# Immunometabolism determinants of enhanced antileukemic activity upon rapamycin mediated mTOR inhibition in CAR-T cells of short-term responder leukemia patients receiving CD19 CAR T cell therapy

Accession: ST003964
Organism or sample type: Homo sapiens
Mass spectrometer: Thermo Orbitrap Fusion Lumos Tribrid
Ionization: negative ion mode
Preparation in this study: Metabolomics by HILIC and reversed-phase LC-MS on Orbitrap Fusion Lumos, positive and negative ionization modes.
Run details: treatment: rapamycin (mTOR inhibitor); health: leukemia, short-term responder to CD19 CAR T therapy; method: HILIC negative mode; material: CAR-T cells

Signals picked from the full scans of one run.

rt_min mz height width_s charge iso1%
6.61 193.1598 6.8e4 328 - -
6.62 237.0617 1.2e5 49 - -
6.62 112.0041 4.7e4 29 - -
6.62 277.1446 4.5e4 55 - -
6.62 159.8868 4.4e4 57 - -
6.63 716.5248 5.0e5 20 1 42
6.63 103.0401 3.0e5 51 - -
6.63 265.0566 1.7e5 39 - -
6.63 714.5092 9.1e4 18 - -
6.63 341.9662 1.0e5 129 - -
6.63 212.0023 6.9e4 33 - -
6.64 129.0306 4.9e4 244 - -
6.65 173.0455 6.0e4 320 - -
6.65 216.8537 4.1e4 75 - -
6.66 236.0964 7.2e4 71 - -
6.67 114.9205 5.1e4 3 - -
6.71 283.1917 4.6e4 105 - -
6.72 198.9543 8.8e4 76 - -
6.72 242.1035 7.5e4 107 - -
6.72 114.9204 5.1e4 6 - -
6.73 300.9683 5.1e4 60 - -
6.73 271.1915 4.1e4 70 - -
6.76 122.9778 4.7e4 8 - -
6.76 89.0130 4.2e4 43 - -
6.76 241.1810 4.9e4 242 - -
6.78 87.0114 7.5e4 7 - -
6.78 139.0149 6.4e4 104 - -
6.78 217.0119 4.8e4 103 - -
6.79 96.0091 5.0e4 153 - -
6.79 126.9050 4.6e4 92 - -
6.79 158.9466 4.4e4 4 - -
6.80 116.9339 1.1e5 12 - -
6.80 120.0204 5.7e4 104 - -
6.80 210.8840 4.5e4 73 - -
6.81 337.2363 9.8e4 34 - -
6.81 325.1663 4.9e4 98 - -
6.82 134.8947 1.2e5 56 - -
6.82 688.4936 6.2e4 16 - -
6.82 114.9206 5.4e4 3 - -
6.82 405.2681 4.5e4 88 - -
